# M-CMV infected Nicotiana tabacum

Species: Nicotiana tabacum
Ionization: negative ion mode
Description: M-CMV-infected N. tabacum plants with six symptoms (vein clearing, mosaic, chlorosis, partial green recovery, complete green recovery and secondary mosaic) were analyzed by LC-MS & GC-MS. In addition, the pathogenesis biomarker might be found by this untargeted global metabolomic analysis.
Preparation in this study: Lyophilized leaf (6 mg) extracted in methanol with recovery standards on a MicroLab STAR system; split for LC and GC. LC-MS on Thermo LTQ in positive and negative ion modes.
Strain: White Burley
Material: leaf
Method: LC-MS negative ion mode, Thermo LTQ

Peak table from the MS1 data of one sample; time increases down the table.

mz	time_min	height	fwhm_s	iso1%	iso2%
374.0	5.00	4.3e2	3	-	-
904.6	5.01	7.5e2	6	-	-
461.3	5.01	7.1e2	6	-	-
258.3	5.01	5.8e2	5	-	-
681.3	5.01	5.5e2	9	-	-
599.1	5.01	5.1e2	7	-	-
368.3	5.01	5.1e2	6	-	-
477.2	5.01	5.0e2	5	-	-
475.2	5.01	5.0e2	8	-	-
464.3	5.01	4.7e2	3	-	-
643.3	5.01	4.4e2	4	-	-
250.9	5.02	2.5e3	22	-	-
508.3	5.02	1.4e3	3	-	-
583.4	5.02	7.3e2	3	-	-
579.3	5.02	6.5e2	8	-	-
653.4	5.02	5.9e2	3	-	-
666.4	5.02	5.0e2	5	-	-
511.1	5.02	4.9e2	3	-	-
757.2	5.02	4.3e2	4	-	-
505.4	5.03	3.9e3	4	36	25
527.4	5.03	1.3e3	5	-	-
372.4	5.03	1.2e3	12	-	-
484.6	5.03	9.6e2	9	-	-
972.7	5.03	7.4e2	2	-	-
456.7	5.03	6.4e2	4	-	-
585.5	5.03	5.8e2	4	-	-
835.3	5.03	5.3e2	4	-	-
541.3	5.03	5.2e2	4	-	-
701.5	5.03	5.1e2	10	-	-
552.4	5.03	5.1e2	7	-	-
427.3	5.04	3.4e3	2	-	-
365.4	5.04	2.9e3	2	-	-
221.2	5.04	2.8e3	2	-	-
474.8	5.04	2.8e3	3	-	-
356.8	5.04	2.6e3	19	-	-
412.9	5.04	2.6e3	3	18	-
235.1	5.04	2.6e3	2	-	-
449.3	5.04	2.3e3	2	33	-
178.3	5.04	1.5e3	5	-	-
697.3	5.04	1.1e3	13	59	-
528.5	5.04	7.5e2	4	-	-
108.2	5.04	7.5e2	9	-	-
603.3	5.04	6.6e2	3	-	-
727.7	5.04	6.3e2	6	-	-
573.4	5.04	5.9e2	7	-	-
544.4	5.04	5.5e2	9	-	-
388.2	5.04	5.4e2	3	-	-
891.3	5.04	5.1e2	4	-	-
577.3	5.04	5.1e2	7	-	-
702.5	5.04	5.0e2	8	-	-
588.6	5.04	4.8e2	5	-	-
497.5	5.04	4.7e2	2	-	-
496.3	5.04	4.1e2	4	-	-
751.4	5.04	4.1e2	5	-	-
707.3	5.04	2.5e3	2	36	-
384.5	5.04	1.9e3	3	-	-
370.7	5.04	1.4e3	3	-	-
930.3	5.04	1.3e3	5	-	-
330.3	5.04	9.8e2	6	-	-
420.5	5.04	9.1e2	6	-	-
813.4	5.04	6.5e2	8	-	-
514.4	5.04	6.5e2	5	-	-
673.5	5.04	6.3e2	5	-	-
715.5	5.04	5.1e2	5	-	-
904.2	5.04	4.8e2	4	-	-
248.2	5.04	4.7e2	4	-	-
538.6	5.04	4.7e2	4	-	-
693.0	5.04	4.4e2	6	-	-
223.1	5.05	3.1e3	2	19	-
444.1	5.05	2.6e3	3	-	-
264.2	5.05	9.2e2	6	-	-
529.3	5.05	7.4e2	3	-	-
705.3	5.05	7.4e2	7	-	-
663.3	5.05	6.0e2	2	-	-
649.7	5.05	5.6e2	5	-	-
512.5	5.05	4.8e2	9	-	-
364.2	5.05	4.7e2	7	-	-
857.0	5.05	4.1e2	3	-	-
280.4	5.06	3.2e3	2	-	-
485.4	5.06	2.3e3	2	-	-
430.1	5.06	2.0e3	3	-	-
432.2	5.06	1.0e3	7	-	-
559.4	5.06	6.7e2	12	-	-
687.4	5.06	6.4e2	9	-	-
759.5	5.06	6.3e2	7	-	-
424.4	5.06	6.0e2	2	-	-
534.4	5.06	6.0e2	6	-	-
566.6	5.06	5.6e2	15	-	-
632.5	5.06	5.1e2	6	-	-
700.5	5.06	4.8e2	4	-	-
202.2	5.06	4.2e2	4	-	-
401.0	5.07	3.0e3	19	-	-
498.7	5.07	7.1e2	5	-	-
541.6	5.07	6.0e2	8	-	-
773.9	5.07	6.0e2	9	-	-
793.4	5.07	5.8e2	4	-	-
389.2	5.07	5.7e2	4	-	-
621.7	5.07	5.4e2	2	-	-
612.6	5.07	5.3e2	9	-	-
718.5	5.07	4.8e2	5	-	-
633.0	5.07	4.6e2	5	-	-
422.3	5.07	4.2e2	6	-	-
808.4	5.08	2.5e3	4	-	-
531.2	5.08	2.0e3	2	-	-
651.5	5.08	9.6e2	10	58	-
650.5	5.08	8.6e2	4	-	-
628.5	5.08	6.9e2	2	-	-
258.3	5.08	6.7e2	6	-	-
267.2	5.09	3.1e3	2	-	-
593.3	5.09	2.1e3	3	32	-
483.3	5.09	1.8e3	4	-	-
396.4	5.09	1.8e3	4	-	-
118.1	5.09	1.3e3	145	-	-
482.6	5.09	9.9e2	2	-	-
510.3	5.09	9.4e2	4	-	-
324.3	5.09	8.3e2	5	-	-
651.2	5.09	8.0e2	9	-	-
390.3	5.09	7.4e2	9	-	-
476.5	5.09	7.0e2	6	-	-
289.1	5.09	6.7e2	7	-	-
547.3	5.09	6.3e2	11	-	-
849.3	5.09	5.8e2	6	-	-
567.4	5.09	5.8e2	9	-	-
568.4	5.09	5.7e2	5	-	-
660.8	5.09	4.2e2	7	-	-
437.3	5.09	1.5e3	2	-	-
440.5	5.09	1.3e3	11	-	-
689.5	5.09	7.3e2	7	-	-
752.9	5.09	6.2e2	4	-	-
837.5	5.09	4.9e2	6	-	-
478.5	5.09	4.7e2	6	-	-
780.7	5.09	4.5e2	3	-	-
365.2	5.10	3.3e3	4	27	-
469.4	5.10	9.9e2	12	-	-
336.4	5.10	9.0e2	10	-	-
426.4	5.10	6.0e2	8	-	-
419.4	5.10	5.1e2	5	-	-
912.8	5.11	2.1e3	5	-	-
545.3	5.11	1.9e3	8	47	-
579.2	5.11	1.6e3	2	-	-
384.4	5.11	9.4e2	3	-	-
543.4	5.11	8.4e2	8	-	-
695.3	5.11	7.8e2	10	68	-
274.2	5.11	5.4e2	6	-	-
656.6	5.11	5.2e2	6	-	-
322.2	5.12	3.3e3	2	-	-
321.2	5.12	3.1e3	2	-	-
886.6	5.12	2.3e3	5	-	-
586.4	5.12	1.4e3	3	-	-
609.5	5.12	9.1e2	5	-	-
871.8	5.12	8.8e2	6	-	-
610.6	5.12	8.3e2	5	-	-
631.4	5.12	7.2e2	3	-	-
421.3	5.12	7.2e2	7	-	-
550.5	5.12	6.9e2	4	-	-
623.3	5.12	6.7e2	3	-	-
686.6	5.12	5.9e2	6	-	-
641.4	5.12	5.4e2	3	-	-
927.4	5.12	5.0e2	6	-	-
626.7	5.12	4.9e2	4	-	-
522.6	5.12	4.6e2	4	-	-
501.3	5.12	2.5e3	3	38	-
377.2	5.12	1.7e3	3	-	-
237.2	5.12	1.7e3	2	-	-
588.3	5.12	1.1e3	2	-	-
378.3	5.12	1.0e3	11	-	-
861.5	5.12	1.0e3	6	-	-
414.3	5.12	6.0e2	7	-	-
653.6	5.12	5.8e2	6	-	-
443.5	5.12	5.1e2	4	-	-
313.4	5.13	3.3e3	6	-	-
206.3	5.13	2.0e3	2	-	-
540.6	5.13	7.5e2	3	-	-
940.4	5.13	6.9e2	5	-	-
496.8	5.13	6.3e2	3	-	-
458.3	5.13	5.5e2	5	-	-
520.5	5.13	4.9e2	4	-	-
504.4	5.13	4.8e2	4	-	-
918.7	5.13	4.7e2	4	-	-
109.0	5.14	2.6e3	152	-	-
621.1	5.14	2.5e3	5	-	-
619.1	5.14	1.8e3	2	-	-
488.5	5.14	1.7e3	3	-	-
489.5	5.14	1.2e3	2	-	-
457.2	5.14	1.0e3	4	-	-
388.9	5.14	9.8e2	3	-	-
462.6	5.14	8.1e2	18	-	-
448.5	5.14	6.9e2	6	-	-
649.5	5.14	6.8e2	3	-	-
306.4	5.14	5.6e2	12	-	-
196.1	5.14	5.1e2	14	-	-
961.5	5.14	5.1e2	7	-	-
288.1	5.15	3.8e3	2	33	-
342.3	5.15	1.6e3	2	-	-
665.3	5.15	9.0e2	6	-	-
535.4	5.15	7.8e2	12	-	-
140.1	5.15	6.9e2	12	-	-
487.4	5.15	6.9e2	3	-	-
493.2	5.15	6.7e2	3	-	-
754.4	5.15	6.4e2	6	-	-
556.5	5.15	5.7e2	10	-	-
669.4	5.15	5.4e2	6	-	-
249.2	5.16	3.3e3	2	-	-
443.2	5.16	2.0e3	2	-	-
444.2	5.16	1.2e3	3	-	-
872.6	5.16	1.2e3	4	-	-
212.3	5.16	1.0e3	8	-	-
413.3	5.16	8.5e2	8	-	-
550.9	5.16	8.5e2	3	-	-
860.4	5.16	7.1e2	4	-	-
176.3	5.16	4.8e2	3	-	-
211.2	5.17	1.8e3	15	-	-
847.1	5.17	1.7e3	5	-	-
696.7	5.17	8.7e2	4	-	-
527.3	5.17	7.9e2	4	-	-
459.3	5.17	6.9e2	6	-	-
676.8	5.17	6.0e2	2	-	-
110.1	5.17	5.9e2	28	-	-
779.7	5.17	5.9e2	7	-	-
572.8	5.17	5.7e2	10	-	-
381.4	5.17	2.3e3	5	-	-
860.7	5.17	1.0e3	4	-	-
663.3	5.17	7.3e2	4	-	-
407.4	5.17	6.4e2	10	-	-
324.6	5.18	1.4e3	4	-	-
461.4	5.19	1.3e3	4	-	-
773.3	5.19	1.2e3	6	-	-
690.7	5.19	1.1e3	4	-	-
463.4	5.19	9.7e2	10	-	-
515.3	5.19	9.0e2	11	-	-
934.7	5.19	8.3e2	10	-	-
268.3	5.19	8.2e2	2	-	-
379.3	5.19	8.1e2	17	-	-
523.4	5.19	7.7e2	11	-	-
380.4	5.19	6.7e2	6	-	-
286.5	5.19	6.5e2	13	-	-
978.9	5.19	6.1e2	3	-	-
410.6	5.19	5.9e2	6	-	-
735.5	5.19	5.5e2	2	-	-
471.5	5.19	4.9e2	7	-	-
208.2	5.19	4.8e2	5	-	-
500.5	5.19	4.6e2	2	-	-
290.3	5.20	3.4e3	2	-	-
264.3	5.20	3.3e3	2	-	-
960.2	5.20	9.1e2	7	-	-
266.4	5.20	6.5e2	2	-	-
451.5	5.20	5.9e2	4	-	-
472.5	5.20	5.3e2	8	-	-
931.7	5.20	5.0e2	6	-	-
671.3	5.21	2.6e3	4	-	-
383.4	5.21	2.3e3	2	-	-
358.3	5.21	2.0e3	2	-	-
627.6	5.21	1.6e3	9	-	-
416.3	5.21	1.5e3	4	-	-
371.1	5.21	1.5e3	5	-	-
273.2	5.21	1.4e3	6	-	-
382.5	5.21	1.4e3	6	-	-
762.5	5.21	1.2e3	7	-	-
697.6	5.21	1.1e3	4	-	-
921.5	5.21	1.1e3	5	-	-
344.4	5.21	1.1e3	7	-	-
503.4	5.21	1.1e3	3	-	-
368.5	5.21	9.3e2	10	-	-
438.6	5.21	8.8e2	3	-	-
656.4	5.21	8.6e2	2	-	-
497.4	5.21	7.5e2	9	-	-
434.5	5.21	7.3e2	8	-	-
490.5	5.21	6.8e2	5	-	-
728.7	5.21	5.6e2	7	-	-
955.6	5.21	5.2e2	5	-	-
756.5	5.21	5.1e2	4	-	-
579.1	5.21	3.6e3	2	-	-
412.4	5.21	3.2e3	2	-	-
455.4	5.21	3.2e3	2	-	-
401.2	5.21	3.0e3	9	-	-
474.5	5.21	2.2e3	2	-	-
813.6	5.21	2.1e3	13	-	-
369.4	5.21	2.0e3	3	-	-
444.3	5.21	1.6e3	2	-	-
629.5	5.21	1.5e3	5	33	-
453.4	5.21	1.2e3	10	-	-
454.5	5.21	9.8e2	4	-	-
849.5	5.21	9.3e2	9	-	-
758.4	5.21	8.7e2	6	-	-
578.6	5.21	8.1e2	6	-	-
859.8	5.21	8.1e2	4	-	-
521.4	5.21	6.7e2	6	-	-
388.5	5.21	6.3e2	8	-	-
436.6	5.21	6.1e2	5	-	-
649.0	5.22	2.6e3	2	-	-
869.7	5.22	1.8e3	10	-	-
391.3	5.22	1.6e3	3	-	-
320.5	5.22	1.6e3	3	-	-
432.5	5.22	9.1e2	11	-	-
549.4	5.22	8.7e2	4	-	-
669.3	5.22	7.9e2	3	-	-
940.7	5.22	6.5e2	3	-	-
441.3	5.22	5.7e2	6	-	-
685.5	5.23	1.8e3	7	-	-
684.5	5.23	1.2e3	13	-	-
370.5	5.23	1.1e3	14	-	-
220.4	5.23	1.1e3	13	-	-
422.4	5.23	9.6e2	4	-	-
484.6	5.23	8.2e2	12	-	-
689.5	5.23	8.1e2	7	-	-
430.3	5.23	5.3e2	6	-	-
254.6	5.24	2.8e3	10	-	-
537.3	5.24	1.8e3	6	-	-
657.4	5.24	1.8e3	2	-	-
698.6	5.24	1.4e3	4	-	-
750.5	5.24	6.2e2	6	-	-
551.3	5.25	2.8e3	4	-	-
958.4	5.25	9.6e2	9	-	-
274.4	5.25	7.9e2	4	-	-
366.4	5.25	7.5e2	5	-	-
763.8	5.25	2.4e3	4	-	-
667.8	5.25	1.3e3	4	-	-
676.5	5.25	1.1e3	4	-	-
511.4	5.25	6.6e2	9	-	-
529.4	5.26	2.9e3	2	-	-
383.4	5.26	1.8e3	7	-	-
562.6	5.26	1.5e3	3	-	-
625.1	5.26	9.3e2	4	-	-
795.5	5.26	6.6e2	11	-	-
323.3	5.27	3.7e3	3	30	-
872.8	5.27	2.4e3	4	-	-
662.9	5.27	1.6e3	5	-	-
394.3	5.27	1.6e3	7	-	-
456.5	5.27	1.5e3	6	-	-
956.9	5.27	1.5e3	5	-	-
457.4	5.27	1.2e3	3	-	-
501.2	5.27	1.1e3	3	-	-
651.6	5.27	1.0e3	3	-	-
310.5	5.27	1.0e3	9	-	-
336.5	5.27	9.3e2	6	-	-
421.4	5.27	9.0e2	6	-	-
563.5	5.27	9.0e2	4	-	-
469.6	5.27	8.5e2	4	-	-
781.6	5.27	7.9e2	4	-	-
515.5	5.27	7.4e2	3	-	-
577.5	5.27	7.1e2	3	-	-
144.3	5.28	2.6e3	4	-	-
725.0	5.28	9.6e2	3	-	-
363.3	5.28	9.2e2	4	-	-
796.8	5.28	8.1e2	4	-	-
506.6	5.28	8.1e2	9	-	-
607.5	5.28	6.4e2	6	-	-
679.6	5.28	5.4e2	4	-	-
349.2	5.29	3.7e3	2	30	-
725.7	5.29	3.5e3	3	-	-
361.2	5.29	2.4e3	3	-	-
233.3	5.29	2.3e3	2	-	-
773.7	5.29	1.7e3	2	-	-
384.5	5.29	1.7e3	7	-	-
362.6	5.29	1.6e3	7	-	-
961.4	5.29	1.5e3	6	-	-
628.3	5.29	1.4e3	5	-	-
414.2	5.29	1.4e3	7	-	-
772.6	5.29	1.1e3	6	-	-
722.9	5.29	8.4e2	2	-	-
244.2	5.29	8.2e2	4	-	-
435.4	5.29	6.3e2	7	-	-
567.3	5.29	4.9e2	5	-	-
360.1	5.29	3.5e3	2	-	-
860.5	5.29	2.5e3	7	-	-
628.8	5.29	2.3e3	3	-	-
662.4	5.29	2.1e3	2	-	-
661.0	5.29	1.6e3	6	-	-
895.6	5.29	1.2e3	3	-	-
892.6	5.29	1.1e3	3	-	-
729.6	5.29	9.2e2	2	-	-
866.5	5.29	8.7e2	4	-	-
755.4	5.29	8.2e2	12	-	-
419.4	5.29	8.0e2	7	-	-
303.3	5.29	7.9e2	20	-	-
681.0	5.30	2.6e3	5	-	-
225.3	5.30	2.4e3	4	-	-
741.6	5.30	2.0e3	4	-	-
627.4	5.30	1.2e3	3	-	-
949.5	5.30	1.1e3	4	-	-
396.7	5.30	1.0e3	3	-	-
514.4	5.30	8.7e2	4	-	-
743.6	5.30	8.7e2	3	-	-
245.2	5.30	7.1e2	7	-	-
810.9	5.30	6.6e2	3	-	-
720.7	5.30	6.4e2	4	-	-
584.3	5.31	3.0e3	5	-	-
573.4	5.31	3.0e3	2	48	-
671.2	5.31	2.8e3	2	-	-
352.5	5.31	2.0e3	2	-	-
374.3	5.31	1.4e3	8	-	-
555.5	5.31	8.6e2	7	-	-
598.3	5.32	3.2e3	6	-	-
643.4	5.32	2.3e3	3	-	-
859.6	5.32	2.0e3	5	-	-
342.7	5.32	1.9e3	4	-	-
702.7	5.32	1.1e3	3	-	-
999.6	5.32	1.1e3	4	-	-
568.4	5.32	9.4e2	4	-	-
705.7	5.32	9.3e2	3	-	-
